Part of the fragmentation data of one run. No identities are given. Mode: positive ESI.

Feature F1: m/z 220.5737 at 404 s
56.9631[4], 77.0362[8], 95.0487[12], 105.0332[100], 106.0398[7], 117.0011[4], 150.9829[13], 160.9919[18], 163.0798[4], 165.9938[4], 168.9961[9], 179.0019[38], 193.0180[5], 197.0137[73], 198.0136[6], 214.9898[6], 215.0228[93], 216.0299[15]

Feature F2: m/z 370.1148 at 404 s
95.0485[4], 105.0331[100], 106.0369[9], 163.0755[40], 164.0786[3], 164.9955[2], 181.0181[2], 209.0235[4], 237.0056[2], 253.0170[4], 293.0313[4]

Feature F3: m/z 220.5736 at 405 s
77.0376[5], 95.0485[15], 105.0344[94], 106.0379[4], 117.0026[6], 149.9872[5], 150.9848[24], 160.9913[18], 163.0762[6], 164.9945[4], 168.9979[7], 179.0028[50], 197.0132[66], 198.0168[7], 203.1468[5], 212.9865[5], 215.0231[100], 216.0255[10]

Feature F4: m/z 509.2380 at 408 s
105.0331[59], 163.0757[75], 164.0802[8], 179.0021[9], 197.0132[8], 215.0236[18], 249.0968[7], 295.0881[5], 301.1098[34], 319.0448[5], 362.1291[100], 363.1331[8], 381.1024[16], 399.1120[51], 400.1153[11], 503.1400[76], 504.1392[28], 505.1412[5]

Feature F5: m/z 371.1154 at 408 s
95.0490[2], 105.0331[100], 106.0363[7], 163.0756[39], 164.0788[5], 194.0258[2], 253.0211[3], 254.0151[2], 277.0363[3], 293.0341[3]

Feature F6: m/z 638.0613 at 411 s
89.0586[47], 121.0645[30], 124.0807[23], 133.0865[100], 144.0757[54], 146.0938[22], 166.0915[33], 177.1136[43], 188.1032[23], 221.1400[25], 247.2073[38], 291.2339[24], 337.2077[60], 365.1339[28], 407.2069[33], 451.2265[36], 495.2563[24], 635.4323[36]

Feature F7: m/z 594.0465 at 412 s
89.0607[43], 102.0688[20], 121.0664[28], 124.0829[30], 133.0878[100], 144.0795[27], 146.0966[19], 147.0809[24], 165.0925[19], 166.0928[39], 177.1144[51], 247.2110[55], 291.2361[33], 363.1869[24], 407.2108[39], 451.2398[48], 495.2659[31], 591.4199[35]

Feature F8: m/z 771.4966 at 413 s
89.0621[6], 121.0691[3], 124.0843[2], 133.0910[13], 144.0825[5], 165.0971[2], 166.0969[3], 177.1189[7], 221.1477[3], 247.2145[8], 291.2439[7], 407.2184[3], 451.2456[3], 495.2722[2], 768.4811[6], 768.9877[7], 769.5018[5], 771.4880[100]

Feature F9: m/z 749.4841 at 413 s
89.0621[5], 124.0846[3], 133.0905[13], 144.0820[3], 155.1046[2], 165.0974[2], 166.0975[3], 177.1188[6], 188.1113[2], 221.1478[2], 247.2150[7], 291.2431[7], 407.2202[3], 451.2467[3], 746.4666[7], 746.9734[7], 747.4684[4], 749.4744[100]

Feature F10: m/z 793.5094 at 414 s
89.0622[4], 121.0686[2], 124.0839[2], 133.0903[11], 144.0821[4], 165.0960[2], 166.0971[3], 177.1188[6], 188.1092[2], 247.2148[7], 291.2432[6], 407.2214[3], 451.2483[3], 495.2726[3], 790.4930[7], 791.0027[9], 791.5167[6], 793.5024[100]

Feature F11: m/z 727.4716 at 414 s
89.0623[5], 102.0708[2], 121.0694[4], 124.0852[2], 133.0903[11], 144.0826[4], 147.0850[2], 165.0976[2], 166.0962[3], 177.1186[7], 247.2149[8], 291.2436[7], 407.2196[2], 451.2472[3], 724.4517[7], 724.9571[6], 725.4666[4], 727.4608[100]

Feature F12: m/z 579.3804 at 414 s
85.1033[19], 89.0617[39], 102.0713[23], 121.0693[47], 124.0866[26], 133.0907[100], 144.0825[31], 147.0869[19], 166.0970[29], 177.1189[50], 188.1111[25], 247.2141[65], 291.2416[27], 363.1955[18], 366.1586[20], 407.2232[34], 451.2467[49], 495.2725[33]

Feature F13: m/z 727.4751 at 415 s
89.0629[5], 121.0695[3], 124.0851[3], 133.0914[12], 144.0830[3], 147.0868[2], 165.0988[2], 166.0976[3], 177.1197[6], 221.1482[2], 247.2171[7], 291.2462[5], 407.2225[3], 451.2490[2], 724.4554[7], 724.9624[7], 725.4655[4], 727.4647[100]

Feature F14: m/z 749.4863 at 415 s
89.0627[4], 121.0693[2], 124.0860[2], 133.0911[11], 144.0829[4], 166.0975[3], 177.1203[6], 188.1113[2], 210.1266[2], 221.1481[2], 247.2175[7], 291.2444[5], 407.2219[3], 451.2496[3], 746.4694[8], 746.9722[7], 747.4806[4], 749.4788[100]

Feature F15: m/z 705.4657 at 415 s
133.0914[3], 163.0825[3], 247.2161[2], 365.1522[100], 366.1555[19], 702.4417[3], 702.9456[2]

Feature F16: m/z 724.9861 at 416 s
89.0625[36], 102.0710[13], 121.0690[20], 124.0856[22], 133.0917[100], 144.0827[27], 147.0867[15], 155.1055[13], 165.0978[16], 166.0985[25], 177.1199[51], 188.1116[15], 247.2166[65], 291.2454[49], 365.1523[17], 407.2224[19], 451.2512[27], 495.2780[15]

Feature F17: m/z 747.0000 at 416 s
89.0625[50], 121.0695[20], 124.0868[20], 133.0912[100], 144.0826[35], 147.0868[17], 165.0978[19], 166.0975[27], 177.1199[50], 188.1113[20], 210.1260[15], 221.1486[17], 247.2160[66], 291.2452[54], 292.2481[13], 407.2216[25], 451.2513[26], 495.2781[19]

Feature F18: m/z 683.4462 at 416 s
89.0632[4], 121.0701[3], 124.0859[2], 133.0919[9], 144.0836[2], 165.0982[2], 166.0983[2], 177.1203[4], 247.2174[6], 291.2459[4], 365.1528[2], 366.1562[2], 407.2231[2], 451.2506[3], 680.4301[8], 680.9336[6], 681.4335[4], 683.4395[100]

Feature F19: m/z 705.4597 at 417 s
89.0628[3], 133.0920[7], 144.0838[3], 163.0831[2], 177.1205[3], 247.2175[5], 291.2467[4], 365.1535[100], 366.1564[19], 702.4443[6], 702.9477[5], 703.4445[2], 705.4533[81]

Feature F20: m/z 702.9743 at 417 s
89.0629[7], 121.0700[5], 124.0863[3], 133.0921[15], 144.0836[6], 147.0863[3], 163.0836[7], 165.0983[3], 166.0979[4], 177.1209[9], 188.1120[3], 247.2181[12], 291.2462[9], 365.1532[100], 366.1573[10], 407.2229[3], 451.2516[4], 495.2792[3]

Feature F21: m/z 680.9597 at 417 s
89.0631[24], 121.0705[21], 124.0854[10], 133.0920[60], 144.0837[19], 147.0873[14], 165.0976[13], 166.0977[15], 177.1202[29], 221.1484[12], 247.2176[41], 291.2446[30], 337.1212[36], 365.1540[100], 366.1577[23], 407.2225[14], 451.2513[19], 495.2802[11]

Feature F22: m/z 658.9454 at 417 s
89.0633[45], 102.0719[11], 121.0702[33], 124.0858[14], 133.0920[100], 144.0831[37], 147.0867[17], 165.0987[21], 166.0986[31], 177.1200[44], 188.1118[15], 247.2185[76], 248.2207[13], 291.2461[51], 365.1537[40], 407.2231[26], 451.2503[29], 495.2784[27]

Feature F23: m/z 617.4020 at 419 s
89.0633[3], 102.0723[2], 121.0699[3], 124.0849[2], 133.0914[7], 144.0823[2], 166.0966[2], 177.1206[3], 247.2172[5], 291.2467[2], 407.2237[2], 451.2498[2], 478.0103[2], 540.0308[4], 614.3879[11], 614.8896[7], 615.3905[3], 617.3966[100]

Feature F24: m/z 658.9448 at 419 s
89.0632[44], 102.0711[15], 121.0701[44], 124.0867[20], 133.0915[100], 144.0841[36], 147.0889[25], 155.1062[14], 166.0991[28], 177.1209[59], 188.1125[20], 221.1499[14], 247.2171[72], 291.2462[52], 365.1535[58], 407.2252[28], 451.2518[29], 495.2791[18]

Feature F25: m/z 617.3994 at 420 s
89.0631[3], 121.0685[2], 133.0920[7], 144.0839[2], 165.0986[2], 177.1197[3], 247.2159[4], 291.2451[2], 319.2402[3], 407.2219[2], 451.2475[2], 478.0097[2], 540.0289[7], 558.0428[2], 614.3860[8], 614.8893[7], 615.3886[3], 617.3958[100]

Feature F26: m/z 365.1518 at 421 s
105.0376[6], 163.0794[6], 243.1113[12], 365.1516[100]

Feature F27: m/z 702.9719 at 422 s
89.0624[45], 121.0691[21], 124.0861[24], 133.0908[100], 144.0826[33], 147.0862[16], 165.0976[20], 166.0964[32], 177.1196[53], 188.1112[20], 221.1487[15], 232.1410[14], 247.2164[62], 291.2441[53], 365.1523[59], 407.2223[28], 451.2510[23], 495.2781[19]

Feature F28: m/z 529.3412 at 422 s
89.0625[5], 121.0690[7], 133.0916[6], 149.1001[2], 165.0989[2], 177.1204[3], 233.0860[3], 247.2155[5], 291.2450[3], 407.2197[3], 413.2833[2], 451.2485[2], 495.2735[2], 526.3321[13], 526.8284[7], 527.3432[6], 527.8342[2], 529.3382[100]

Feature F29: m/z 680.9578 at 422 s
89.0624[23], 121.0698[17], 124.0854[10], 133.0905[52], 144.0816[20], 147.0864[10], 165.0976[10], 166.0970[15], 177.1207[35], 188.1106[9], 247.2152[40], 291.2454[32], 337.1185[41], 365.1516[100], 366.1556[18], 407.2182[12], 451.2494[16], 495.2781[12]

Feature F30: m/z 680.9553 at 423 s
89.0626[16], 121.0696[15], 133.0909[39], 144.0824[22], 147.0867[11], 165.0995[12], 166.0965[13], 177.1182[23], 221.1487[10], 247.2152[27], 291.2442[22], 337.1186[41], 365.1518[100], 366.1522[19], 407.2198[12], 451.2492[13], 677.4677[17], 678.4769[12]

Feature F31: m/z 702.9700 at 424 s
89.0623[42], 121.0695[34], 124.0847[13], 133.0909[100], 144.0821[25], 165.0979[19], 166.0977[30], 177.1200[52], 188.1112[17], 247.2168[60], 291.2451[43], 353.2189[22], 365.1519[69], 371.2280[20], 407.2234[27], 451.2462[15], 495.2727[16], 701.4202[13]

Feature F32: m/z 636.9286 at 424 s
89.0622[46], 121.0689[35], 133.0912[100], 144.0829[42], 147.0859[22], 166.0975[32], 177.1197[59], 184.0814[18], 188.1099[17], 247.2153[66], 291.2431[56], 337.1182[74], 338.1238[44], 407.2231[28], 451.2484[29], 495.2767[27], 633.4429[36], 634.4477[25]

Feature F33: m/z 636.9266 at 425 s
89.0629[59], 121.0678[36], 133.0903[100], 144.0815[36], 147.0861[19], 165.0982[27], 166.0965[19], 177.1200[48], 247.2143[68], 291.2424[65], 337.1188[97], 338.1228[41], 407.2215[15], 451.2429[17], 495.2755[26], 617.4500[20], 633.4420[71], 634.4448[44]

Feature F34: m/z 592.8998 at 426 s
89.0628[40], 121.0692[40], 133.0909[100], 144.0813[25], 147.0871[17], 165.0973[21], 166.0956[20], 177.1182[50], 210.1286[15], 221.1459[17], 247.2156[71], 291.2464[42], 407.2196[25], 451.2479[26], 495.2682[16], 573.4196[17], 589.4155[42], 590.4188[42]

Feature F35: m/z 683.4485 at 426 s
89.0632[2], 121.0674[1], 133.0901[4], 144.0823[2], 166.0963[1], 177.1176[3], 221.1452[1], 247.2145[3], 291.2440[1], 337.1171[3], 338.1205[2], 365.1485[6], 366.1528[5], 407.2169[1], 680.4229[3], 680.9208[3], 681.4250[2], 683.4476[100]

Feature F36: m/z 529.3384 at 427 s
89.0634[5], 121.0687[8], 133.0892[12], 147.0808[3], 149.1029[3], 165.0981[4], 177.1193[5], 233.0844[5], 247.2147[6], 407.2179[3], 415.2949[9], 473.3345[3], 526.3264[11], 526.6608[9], 526.8247[10], 526.9960[5], 527.3348[11], 529.3365[100]

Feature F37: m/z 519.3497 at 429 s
89.0640[3], 133.0878[5], 144.0784[3], 177.1165[2], 247.2043[2], 251.0925[2], 451.2271[2], 474.1931[3], 516.3430[14], 516.3926[7], 516.8481[5], 517.3951[79], 519.3498[100]

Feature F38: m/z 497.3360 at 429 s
85.1043[1], 89.0615[6], 121.0694[3], 133.0881[5], 134.0955[1], 135.1234[2], 149.1369[3], 151.1170[2], 153.1326[1], 177.1163[4], 241.2231[3], 451.2325[3], 472.3101[2], 494.3261[13], 494.8275[11], 495.3028[4], 495.8312[2], 497.3353[100]

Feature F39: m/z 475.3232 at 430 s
89.0624[5], 119.0869[2], 133.0891[6], 149.1381[2], 177.1208[2], 241.2252[2], 277.1077[3], 371.2220[4], 375.2088[2], 405.1686[2], 407.2244[2], 419.2440[2], 472.3148[14], 472.8129[13], 473.2724[2], 473.3585[68], 473.8186[2], 475.3214[100]

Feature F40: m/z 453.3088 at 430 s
89.0620[10], 133.0916[4], 144.0817[4], 177.1166[2], 221.1443[2], 241.2249[3], 251.0879[4], 277.1051[3], 289.1712[2], 428.2795[2], 433.2263[2], 450.3001[32], 450.8006[20], 451.3009[6], 453.3091[100]

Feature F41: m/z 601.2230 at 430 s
89.0616[1], 121.0686[1], 133.0917[1], 144.0802[1], 149.0632[1], 163.0815[1], 177.1178[1], 233.0861[20], 234.0905[2], 261.1184[1], 365.1487[2], 381.1066[21], 382.1104[5], 409.1448[1], 479.1830[6], 480.1860[2], 599.3760[2], 601.2234[100]

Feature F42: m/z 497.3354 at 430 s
87.0454[2], 89.0625[3], 107.0891[1], 121.0689[2], 133.0893[4], 149.1354[1], 166.0921[2], 177.1179[5], 221.1423[2], 241.2238[2], 251.0941[1], 333.1996[2], 433.2085[4], 451.2216[4], 494.3250[13], 494.8253[11], 495.3292[4], 497.3351[100]

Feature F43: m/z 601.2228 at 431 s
89.0625[1], 133.0900[2], 144.0824[1], 149.0634[1], 163.0808[1], 177.1182[1], 233.0859[15], 234.0891[2], 261.1174[2], 365.1453[1], 381.1075[19], 382.1097[3], 409.1356[1], 421.1454[1], 479.1822[14], 480.1838[4], 599.3679[1], 601.2228[100]

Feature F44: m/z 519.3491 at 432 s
89.0608[3], 133.0896[5], 144.0810[3], 177.1173[2], 207.0626[1], 261.1177[1], 289.1733[1], 448.1862[1], 449.1818[2], 454.1919[1], 456.1923[2], 474.1909[4], 476.1954[1], 516.3378[8], 516.8401[8], 517.3881[40], 517.8415[1], 519.3481[100]

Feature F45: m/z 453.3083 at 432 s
71.0858[1], 89.0620[6], 102.0703[2], 133.0899[8], 144.0824[2], 177.1189[3], 207.0613[2], 233.0828[2], 240.1180[2], 277.1015[2], 428.2898[3], 428.7820[2], 437.2427[2], 450.2528[3], 450.2992[33], 450.7994[14], 451.3002[5], 453.3071[100]

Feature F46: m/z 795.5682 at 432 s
133.0898[1], 792.6167[1], 793.5529[3], 795.5674[100]

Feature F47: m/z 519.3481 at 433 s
89.0611[2], 133.0898[6], 144.0827[1], 177.1186[2], 251.0889[1], 289.1698[1], 333.1990[2], 449.1817[2], 451.1810[2], 454.1812[1], 472.1987[2], 474.1996[2], 475.1994[1], 476.1957[1], 516.3391[10], 516.8409[7], 517.3882[36], 519.3474[100]

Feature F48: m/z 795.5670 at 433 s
133.0908[1], 793.4911[1], 793.5514[2], 795.5662[100]

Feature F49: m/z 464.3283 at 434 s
85.1058[24], 89.0613[62], 133.0896[82], 145.1065[12], 177.1184[30], 289.1740[16], 333.1984[26], 375.2117[20], 397.1851[16], 415.1938[36], 416.1971[26], 419.2470[12], 433.2068[100], 434.2094[32], 435.2027[19], 451.2227[46], 452.2253[27], 453.2191[12]

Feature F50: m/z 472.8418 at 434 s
71.0858[18], 89.0620[83], 102.0690[34], 133.0885[100], 144.0814[42], 154.0856[18], 166.0970[19], 177.1170[44], 218.1048[20], 227.1158[15], 233.0741[17], 251.0859[40], 277.1048[35], 333.2023[23], 405.1749[20], 419.2407[16], 450.2966[54], 471.3156[18]

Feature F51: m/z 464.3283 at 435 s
85.1042[14], 89.0620[42], 133.0903[64], 177.1184[20], 289.1719[15], 333.1982[23], 375.2076[15], 397.1889[11], 415.1978[43], 416.1928[14], 419.2373[14], 433.2069[100], 434.2132[40], 435.2085[13], 451.2141[46], 452.2165[19], 453.2200[13], 464.3233[79]

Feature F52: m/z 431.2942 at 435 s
85.1042[4], 89.0625[18], 133.0882[15], 147.1224[5], 177.1185[7], 233.0771[8], 251.0907[11], 274.1826[4], 277.1057[8], 321.1320[4], 406.2663[9], 406.7747[10], 428.2818[88], 428.7845[75], 429.2964[28], 429.3319[76], 429.7872[7], 431.2936[100]

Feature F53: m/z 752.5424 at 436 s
749.5236[2], 752.5429[100]

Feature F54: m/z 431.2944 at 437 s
80.0549[5], 89.0608[19], 133.0896[17], 161.0691[6], 163.0318[5], 207.0578[6], 249.1227[5], 251.0878[13], 277.1090[13], 321.1314[5], 406.2679[12], 406.7654[6], 428.2843[84], 428.7851[72], 429.2887[33], 429.3301[45], 429.7726[5], 431.2935[100]

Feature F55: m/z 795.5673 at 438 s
133.0911[1], 793.5496[1], 795.5670[100]

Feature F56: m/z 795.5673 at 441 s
795.3618[1], 795.5668[100]

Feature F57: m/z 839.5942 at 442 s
133.0900[1], 836.6456[1], 839.5943[100]

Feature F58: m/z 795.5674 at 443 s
133.0891[1], 795.5671[100]

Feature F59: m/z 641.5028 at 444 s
71.0871[5], 85.1033[11], 89.0617[59], 99.1191[6], 113.1349[6], 117.0942[5], 127.1520[5], 133.0896[100], 134.0927[9], 141.1668[5], 177.1180[43], 178.1211[5], 183.2162[15], 221.1469[7], 227.2454[5], 325.2104[28], 326.2126[5], 337.1160[16]

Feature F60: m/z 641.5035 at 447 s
71.0868[5], 85.1034[10], 89.0616[53], 99.1190[6], 117.0932[9], 127.1525[6], 133.0897[100], 134.0930[9], 175.1026[5], 177.1183[50], 183.2162[19], 221.1466[7], 271.2722[7], 325.2096[15], 337.1164[9], 340.2294[5], 428.2879[17], 428.7873[9]

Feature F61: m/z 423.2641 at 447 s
134.9882[10], 152.9995[43], 162.9843[32], 180.9957[100], 181.9992[5], 199.0067[15], 237.0602[4]

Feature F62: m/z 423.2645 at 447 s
134.9881[11], 152.9995[48], 162.9843[35], 180.9957[100], 181.9992[4], 199.0066[15], 237.0600[5]

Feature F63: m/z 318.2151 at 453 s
105.0376[6], 149.0624[12], 150.0654[9], 161.0677[15], 163.0299[9], 181.0431[8], 183.0849[15], 189.0497[12], 205.0968[15], 207.0595[29], 225.0726[8], 227.1127[22], 233.0766[29], 251.0872[37], 274.1880[5], 277.1049[20], 296.2029[10], 318.2152[100]

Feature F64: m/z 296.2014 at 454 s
139.0542[8], 145.0205[15], 148.0598[11], 161.0695[36], 163.0323[27], 181.0423[18], 183.0833[38], 189.0488[16], 204.0873[6], 205.0981[28], 207.0617[48], 225.0719[15], 233.0786[32], 251.0878[53], 274.1941[8], 275.2023[6], 277.1039[32], 296.2014[100]

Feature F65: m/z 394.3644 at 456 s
85.1048[12], 89.0620[48], 90.0657[12], 133.0887[83], 151.1017[37], 177.1123[12], 195.1302[100], 377.3382[26]

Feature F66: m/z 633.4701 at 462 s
410.1431[1], 575.4381[1], 630.2543[3], 631.2565[2], 631.4548[3], 633.4702[100]

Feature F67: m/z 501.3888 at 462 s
415.1913[2], 433.2034[3], 441.3294[1], 443.3497[1], 444.3507[1], 451.2098[1], 485.3569[1], 498.2877[2], 499.3854[16], 501.3889[100]

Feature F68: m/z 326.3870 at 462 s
184.2116[1], 186.2265[18], 187.2312[1], 188.2360[1], 277.0985[1], 303.1895[1], 326.3874[100]

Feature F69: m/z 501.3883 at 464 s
415.1942[1], 433.2053[3], 441.3304[1], 443.3445[1], 451.2188[2], 498.2874[1], 499.3864[19], 501.3892[100]

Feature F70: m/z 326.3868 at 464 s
184.2130[2], 186.2260[24], 187.2326[3], 188.2382[1], 326.3871[100]

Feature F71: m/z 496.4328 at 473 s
89.0614[61], 133.0910[100], 177.1156[69], 221.1483[53], 283.1800[47], 479.4094[56]

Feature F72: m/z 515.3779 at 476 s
371.2640[3], 397.2808[21], 398.2865[4], 399.2972[9], 415.2951[5], 455.3257[4], 457.3341[4], 458.3459[3], 497.3498[3], 512.3466[4], 513.3707[50], 515.3760[100]

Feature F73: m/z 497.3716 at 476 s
89.0619[10], 133.0878[15], 177.1159[8], 383.1420[25], 433.1998[9], 439.2048[26], 440.2024[6], 495.2688[37], 495.3539[23], 497.3704[100]

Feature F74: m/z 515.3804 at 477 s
279.1719[4], 371.2596[3], 397.2812[17], 398.2832[11], 399.2938[3], 415.2905[8], 439.2895[3], 455.3338[3], 474.1869[3], 483.3598[3], 498.3768[3], 513.3690[45], 515.3759[100]

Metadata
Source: Homo sapiens
MS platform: maXis
Study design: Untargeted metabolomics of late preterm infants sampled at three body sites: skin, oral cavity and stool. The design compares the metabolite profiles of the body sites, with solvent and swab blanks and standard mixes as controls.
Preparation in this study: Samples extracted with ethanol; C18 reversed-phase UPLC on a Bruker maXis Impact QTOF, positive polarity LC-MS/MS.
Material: skin swab
Clinical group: healthy late preterm infant
Method: C18 RP-UPLC maXis Impact positive mode
Keywords: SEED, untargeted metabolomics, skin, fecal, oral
